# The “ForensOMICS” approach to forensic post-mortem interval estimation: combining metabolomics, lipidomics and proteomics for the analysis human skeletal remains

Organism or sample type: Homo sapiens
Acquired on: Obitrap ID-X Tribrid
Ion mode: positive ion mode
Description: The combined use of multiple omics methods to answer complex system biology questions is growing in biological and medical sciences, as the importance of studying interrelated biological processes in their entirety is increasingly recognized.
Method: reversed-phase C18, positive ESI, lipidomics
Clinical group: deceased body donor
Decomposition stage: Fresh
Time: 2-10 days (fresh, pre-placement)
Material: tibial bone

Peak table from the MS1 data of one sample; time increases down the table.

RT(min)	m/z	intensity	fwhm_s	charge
5.65	423.3879	3.1e5	4	-
5.67	1061.8059	7.0e5	3	1
5.67	619.5080	6.3e5	5	-
5.67	605.5000	3.6e5	6	-
5.68	677.5582	1.2e6	7	-
5.68	1083.7884	9.9e5	4	1
5.68	534.4087	5.9e5	6	-
5.68	590.4814	5.1e5	6	-
5.68	569.3632	4.1e5	6	1
5.69	1106.8642	9.0e5	5	1
5.70	604.4964	8.6e5	6	-
5.70	579.4666	5.8e5	6	-
5.70	575.4447	4.3e5	7	-
5.71	592.4602	1.4e6	6	1
5.71	564.4288	9.6e5	6	1
5.76	633.5082	1.0e6	11	1
5.76	655.4906	8.3e5	7	-
5.78	419.3524	4.0e5	6	-
5.81	636.7802	4.3e5	6	-
5.83	607.0947	5.9e5	42	-
5.84	422.3846	1.4e6	10	-
5.84	496.4210	1.4e6	27	-
5.84	948.7172	1.3e6	6	-
5.84	860.6642	1.3e6	10	1
5.84	690.4945	1.1e6	10	-
5.84	880.1126	1.1e6	6	-
5.84	510.4364	1.1e6	10	1
5.84	822.0715	1.0e6	6	2
5.84	584.4729	9.9e5	12	-
5.84	814.5756	9.8e5	18	-
5.84	836.5877	9.4e5	6	-
5.84	993.7460	8.6e5	6	-
5.84	548.3932	8.5e5	41	-
5.84	712.5077	8.5e5	15	-
5.84	578.0780	8.5e5	14	-
5.84	876.6595	7.8e5	10	-
5.84	858.6015	7.7e5	3	-
5.84	749.0377	7.4e5	4	-
5.84	838.6386	7.3e5	13	1
5.84	840.6525	7.2e5	6	1
5.84	788.6095	7.1e5	12	1
5.84	554.4626	7.0e5	6	1
5.84	866.6700	7.0e5	7	1
5.84	878.6394	6.9e5	3	-
5.84	1037.7734	6.8e5	6	1
5.84	832.6336	6.8e5	8	-
5.84	843.5839	6.7e5	7	2
5.84	629.4714	6.7e5	13	-
5.84	778.5470	6.5e5	6	-
5.84	771.0507	6.5e5	4	-
5.84	1169.8519	6.3e5	7	1
5.84	964.7117	6.1e5	11	-
5.84	716.5516	5.6e5	11	-
5.84	705.0118	5.6e5	10	-
5.84	612.4269	5.4e5	2	-
5.84	760.5408	5.3e5	2	-
5.84	923.6370	5.2e5	2	1
5.84	820.5975	5.1e5	11	-
5.84	1053.7682	5.0e5	2	-
5.84	721.5845	5.0e5	5	-
5.84	638.9726	4.8e5	15	-
5.84	585.4411	4.6e5	7	-
5.84	620.4372	4.5e5	10	-
5.84	778.6178	4.4e5	3	-
5.84	854.6693	4.3e5	22	1
5.84	622.4396	4.2e5	7	-
5.84	1097.7951	4.1e5	2	-
5.84	554.4258	4.1e5	10	-
5.84	598.4888	4.0e5	6	-
5.84	666.1311	4.0e5	6	-
5.84	794.6492	4.0e5	3	-
5.84	1185.8466	3.9e5	3	-
5.84	668.9834	3.8e5	3	-
5.84	946.6534	3.7e5	3	-
5.84	921.6897	3.7e5	9	-
5.84	700.5561	3.6e5	12	-
5.84	868.6832	3.6e5	16	-
5.84	602.9441	3.6e5	7	-
5.84	467.4138	3.5e5	10	-
5.84	702.4995	3.4e5	11	-
5.84	704.5427	3.4e5	7	-
5.84	524.4156	3.3e5	21	-
5.84	480.4261	3.3e5	10	-
5.84	1141.8208	3.2e5	4	-
5.84	695.5101	3.1e5	9	-
5.87	711.5407	4.4e5	7	1
5.89	653.5542	1.4e6	6	-
5.89	701.5588	1.2e6	7	1
5.89	607.4930	7.4e5	7	1
5.89	920.6862	7.3e5	6	-
5.89	1168.8485	7.0e5	10	-
5.89	1125.8259	5.3e5	6	-
5.89	1081.7996	5.3e5	3	-
5.89	630.4767	3.5e5	11	-
5.89	735.0226	3.2e5	25	-
5.96	633.5081	1.7e6	8	1
5.96	655.4905	1.4e6	5	1
5.96	858.0994	1.1e6	9	-
5.96	650.5351	5.1e5	6	1
5.96	703.5742	4.9e5	4	-
5.96	794.6125	4.8e5	29	-
5.96	924.1387	4.6e5	5	-
5.96	656.5819	4.3e5	6	-
5.96	632.5455	4.2e5	6	-
5.96	793.0638	4.0e5	15	-
5.96	986.7625	3.9e5	26	-
5.96	808.6281	3.2e5	13	-
5.98	592.7537	7.0e5	17	-
5.98	715.5743	5.7e5	7	1
6.04	658.5614	6.4e5	8	1
6.04	810.6439	4.6e5	27	-
6.07	535.4001	1.2e6	61	-
6.07	510.4363	9.0e5	9	-
6.07	557.4447	7.8e5	21	-
6.07	607.4291	6.5e5	22	-
6.07	1024.6762	4.0e5	6	-
6.09	549.0619	4.1e5	21	-
6.10	726.5237	1.9e6	22	1
6.10	557.4129	1.9e6	21	-
6.10	748.5363	1.9e6	22	-
6.10	638.4712	1.9e6	20	-
6.10	549.9174	1.7e6	22	2
6.10	616.4580	1.5e6	22	-
6.10	778.0454	1.5e6	21	-
6.10	857.5986	1.5e6	8	-
6.10	513.3871	1.4e6	15	-
6.10	698.5926	1.4e6	15	-
6.10	792.5622	1.4e6	9	-
6.10	378.3584	1.3e6	9	-
6.10	996.7683	1.3e6	11	1
6.10	703.5395	1.1e6	11	-
6.10	668.4820	1.1e6	22	-
6.10	594.4449	9.7e5	22	2
6.10	734.5210	9.2e5	20	-
6.10	901.6244	8.9e5	8	-
6.10	821.5693	8.6e5	11	-
6.10	836.5877	8.3e5	20	-
6.10	1008.8043	8.3e5	11	1
6.10	534.0524	8.3e5	23	-
6.10	843.5835	7.9e5	8	1
6.10	876.6588	7.6e5	8	-
6.10	592.4194	7.6e5	16	-
6.10	505.8913	7.4e5	22	-
6.10	1004.7728	7.2e5	22	-
6.10	976.7428	7.2e5	20	-
6.10	1002.7577	7.0e5	10	-
6.10	364.3424	6.8e5	15	-
6.10	539.0495	6.5e5	10	-
6.10	797.6320	6.3e5	17	-
6.10	728.5873	6.1e5	9	-
6.10	985.7319	6.1e5	11	-
6.10	906.7001	6.0e5	7	1
6.10	553.7247	6.0e5	11	-
6.10	995.7569	5.8e5	22	-
6.10	519.3768	5.8e5	9	3
6.10	988.7782	5.6e5	9	1
6.10	982.7866	5.6e5	18	1
6.10	578.4132	5.5e5	19	-
6.10	717.5209	5.5e5	6	-
6.10	880.6856	5.4e5	10	-
6.10	1022.7840	5.4e5	22	-
6.10	970.7521	5.0e5	21	-
6.10	1024.7994	5.0e5	15	1
6.10	614.4478	4.9e5	16	-
6.10	651.4556	4.7e5	10	-
6.10	612.4267	4.6e5	5	-
6.10	946.1521	4.5e5	11	-
6.10	480.3897	4.4e5	10	-
6.10	464.3736	4.3e5	9	1
6.10	423.3879	4.3e5	9	-
6.10	421.3529	4.0e5	22	-
6.10	637.1141	3.9e5	6	-
6.10	815.0769	3.9e5	18	-
6.10	392.3743	3.8e5	15	-
6.10	467.4137	3.8e5	6	-
6.10	992.8081	3.7e5	7	-
6.10	690.9964	3.6e5	19	-
6.10	509.6990	3.6e5	9	-
6.10	1021.7731	3.6e5	16	-
6.10	888.1103	3.6e5	7	-
6.10	673.5285	3.6e5	15	-
6.10	882.6991	3.5e5	10	-
6.10	607.7634	3.5e5	21	-
6.10	782.6492	3.4e5	9	-
6.10	820.6662	3.4e5	15	-
6.10	1025.6796	3.3e5	5	-
6.10	959.7202	3.2e5	11	-
6.10	646.9700	3.1e5	9	-
6.12	419.3525	4.5e5	5	-
6.13	980.7738	1.6e6	18	1
6.13	563.0684	8.6e5	31	-
6.13	672.5763	6.9e5	11	1
6.13	602.4423	6.8e5	16	-
6.13	949.7199	6.7e5	12	-
6.13	1052.7652	6.5e5	8	-
6.13	836.6596	6.1e5	14	-
6.13	644.5456	5.9e5	8	1
6.13	1020.7695	5.6e5	11	-
6.13	1003.7610	5.6e5	6	-
6.13	1007.7935	4.8e5	18	-
6.13	923.6367	4.7e5	8	2
6.13	1009.7416	4.7e5	2	-
6.13	838.6743	4.6e5	15	-
6.13	887.6087	4.5e5	9	-
6.13	1005.7772	4.5e5	20	-
6.13	880.6140	4.3e5	11	-
6.13	713.0093	3.9e5	6	-
6.13	877.6951	3.9e5	10	-
6.13	974.7273	3.4e5	14	-
6.13	627.1016	3.3e5	7	-
6.17	671.5649	4.3e5	16	-
6.18	924.2692	1.4e6	5	1
6.18	952.3001	8.8e5	5	1
6.18	848.6601	8.2e5	19	-
6.18	876.6922	6.6e5	9	-
6.18	865.5957	4.2e5	10	-
6.18	675.5161	4.0e5	16	-
6.18	801.5836	3.9e5	15	-
6.18	827.6763	3.3e5	9	-
6.18	627.4362	3.3e5	15	-
6.21	483.8786	3.8e5	10	-
6.22	826.6723	7.3e5	13	-
6.22	699.5959	5.3e5	15	-
6.22	991.7987	3.2e5	22	-
6.25	824.6592	1.9e6	17	1
6.25	822.6444	1.5e6	22	1
6.25	670.5615	9.7e5	15	-
6.25	796.6285	8.7e5	25	-
6.25	994.7532	8.3e5	16	-
6.25	849.6631	6.1e5	13	-
6.25	827.5986	5.0e5	18	1
6.26	808.6648	8.8e5	10	1
6.26	1006.7891	6.2e5	21	-
6.26	952.7429	5.4e5	21	-
6.26	968.7358	4.7e5	18	-
6.26	842.6680	3.8e5	18	-
6.26	691.5746	3.5e5	6	1
6.26	902.6273	3.4e5	5	-
6.27	514.4250	7.0e5	10	1
6.27	862.6744	4.5e5	19	1
6.27	628.5504	4.0e5	10	-
6.29	853.6931	3.1e5	10	-
6.31	656.5814	6.6e5	7	-
6.31	744.2602	5.5e5	5	1
6.31	644.5972	3.8e5	7	1
6.31	666.1304	3.2e5	8	-
6.32	835.6843	5.9e5	6	-
6.32	534.3870	5.5e5	26	-
6.32	469.3621	5.3e5	9	1
6.32	524.7086	4.7e5	4	-
6.32	612.7604	4.5e5	2	-
6.32	958.7328	3.9e5	11	-
6.32	636.4455	3.8e5	6	-
6.32	708.5114	3.7e5	19	-
6.32	626.5352	3.1e5	10	-
6.33	811.6049	3.2e5	7	-
6.34	654.5664	1.3e6	8	1
6.34	682.5973	1.0e6	6	1
6.34	535.9018	8.4e5	22	-
6.34	834.6809	8.1e5	9	-
6.34	990.7939	4.6e5	23	-
6.34	814.6387	4.6e5	9	1
6.34	965.7827	3.9e5	20	-
6.36	706.5381	5.3e5	4	1
6.36	983.7136	3.9e5	6	-
6.36	967.7186	3.9e5	5	-
6.40	862.6236	1.5e6	6	1
6.41	722.5472	1.6e6	6	2
6.41	371.2651	9.3e5	7	1
6.41	1168.8478	8.1e5	3	-
6.41	1124.8224	7.9e5	4	-
6.41	756.5375	7.4e5	13	-
6.41	840.6533	6.0e5	10	1
6.41	1065.8451	4.7e5	5	2
6.41	703.3582	4.4e5	6	3
6.42	787.5266	9.5e5	7	1
6.42	708.8923	6.7e5	6	-
6.42	708.8537	6.6e5	7	-
6.42	698.3146	6.1e5	4	-
6.42	1073.8309	5.1e5	6	2
6.42	742.5325	3.6e5	7	-
6.42	794.5459	3.5e5	9	-
6.43	1076.8383	8.3e5	6	2
6.43	728.5633	3.6e5	6	-
6.45	726.0583	5.0e5	6	-
6.45	823.5271	3.8e5	10	-
6.46	628.4632	7.4e5	3	-
6.46	721.5847	7.2e5	6	1
6.46	793.5440	6.5e5	9	-
6.46	741.5304	6.5e5	7	-
6.46	1140.8180	5.8e5	6	1
6.46	371.7668	5.3e5	6	-
6.47	782.5686	1.5e6	6	1
6.47	1124.8225	1.2e6	2	1
6.47	1036.7698	1.2e6	3	-
6.47	1080.7959	9.9e5	3	-
6.47	1169.8520	7.1e5	11	-
6.47	1096.7918	5.9e5	7	-
6.47	685.5648	5.9e5	6	-
6.47	1184.8430	5.9e5	12	-
6.47	757.0402	5.6e5	7	-
6.47	670.5610	5.5e5	11	1
6.50	1080.7959	1.4e6	2	-
6.50	1124.8220	1.4e6	6	1
6.50	1036.7703	1.3e6	7	-
6.50	1168.8477	1.3e6	2	-
6.50	798.6434	1.2e6	9	-
6.50	834.6806	1.1e6	9	-
6.50	964.7113	7.3e5	2	-
6.50	652.5507	6.6e5	21	1
6.50	780.6328	5.7e5	11	-
6.50	939.6875	4.3e5	22	1
6.50	983.7126	3.7e5	12	-
6.50	443.3366	3.6e5	5	-
6.50	957.6989	3.6e5	9	-
6.50	629.5017	3.5e5	7	-
6.50	835.6192	3.3e5	2	-
6.50	827.5973	3.2e5	7	-
6.51	698.5920	4.8e5	9	1
6.51	760.2000	4.1e5	10	3
6.53	1022.7832	3.6e5	15	-
6.53	981.6965	3.6e5	9	1
6.54	835.6837	4.8e5	10	-
6.54	751.5718	4.0e5	6	-
6.54	808.5845	3.8e5	7	-
6.54	735.0226	3.7e5	5	-
6.54	809.5878	3.4e5	8	-
6.54	804.6019	3.2e5	5	-
6.54	781.6371	3.2e5	8	-
6.55	824.6594	1.9e6	26	1
6.55	724.5058	3.6e5	6	-
6.55	1097.7954	3.5e5	15	-
6.56	524.7087	3.7e5	22	-
6.58	548.7277	9.4e5	37	-
6.61	682.5961	7.6e5	11	1
6.61	700.2340	6.2e5	5	1
6.64	661.5279	4.2e5	5	-
6.67	645.9672	2.0e6	39	2
6.67	566.4775	1.8e6	4	1
6.67	850.6750	1.4e6	14	-
6.67	989.7825	1.3e6	15	-
6.67	778.0453	1.3e6	12	-
6.67	654.5661	1.2e6	14	1
6.67	584.4727	1.1e6	12	-
6.67	821.5693	1.1e6	4	-
6.67	1004.7731	1.1e6	3	1
6.67	806.6492	1.1e6	16	1
6.67	814.5755	1.1e6	7	-
6.67	466.4103	1.0e6	12	1
6.67	496.3847	9.6e5	79	-
6.67	734.5210	9.3e5	13	-
6.67	934.7320	9.0e5	21	-
6.67	622.1042	6.6e5	12	-
6.67	583.0755	6.6e5	4	-
6.67	673.4937	6.4e5	4	-
6.67	924.1394	6.2e5	7	-
6.67	607.0947	6.0e5	23	-
6.67	956.7735	5.9e5	10	1
6.67	838.6750	5.8e5	13	1
6.67	727.0249	5.7e5	37	-
6.67	793.0640	5.1e5	11	-
6.67	778.6184	5.1e5	7	1
6.67	466.3744	5.0e5	12	-
6.67	966.7072	4.8e5	25	-
6.67	817.6432	4.5e5	6	-
6.67	837.0896	4.4e5	5	-
6.67	796.6650	4.3e5	11	-
6.67	780.5507	4.1e5	5	1
6.67	597.7509	4.0e5	11	3
6.67	668.9834	4.0e5	6	-
6.67	757.0355	3.9e5	7	-
6.67	558.4725	3.8e5	4	-
6.67	804.5661	3.6e5	7	-
6.67	945.6506	3.5e5	7	-
6.67	453.3984	3.4e5	11	-
6.67	572.4629	3.4e5	5	-
6.67	984.8021	3.2e5	20	-
6.67	524.4156	3.2e5	22	-
6.67	777.5766	3.2e5	29	-
6.67	787.6043	3.1e5	10	-
6.67	511.4398	3.1e5	18	-
6.67	379.3618	3.1e5	9	-
6.68	811.6845	5.6e5	7	-
6.68	578.4131	5.0e5	14	-
6.68	833.6691	4.7e5	8	-
6.68	626.5348	4.6e5	4	-
6.68	538.4464	4.5e5	4	-
6.68	534.3870	4.3e5	7	-
6.68	717.5200	3.9e5	6	-
6.68	448.3378	3.3e5	4	-
6.68	423.3879	3.2e5	30	-
6.68	491.3743	7.2e5	27	2
6.68	657.5056	4.3e5	18	-
6.69	734.0196	1.9e6	28	-
6.69	535.4001	1.3e6	43	2
6.69	770.5495	1.3e6	40	-
6.69	799.5570	1.3e6	7	-
6.69	578.0784	9.8e5	6	-
6.69	548.3932	9.6e5	8	-
6.69	519.0426	8.1e5	4	-
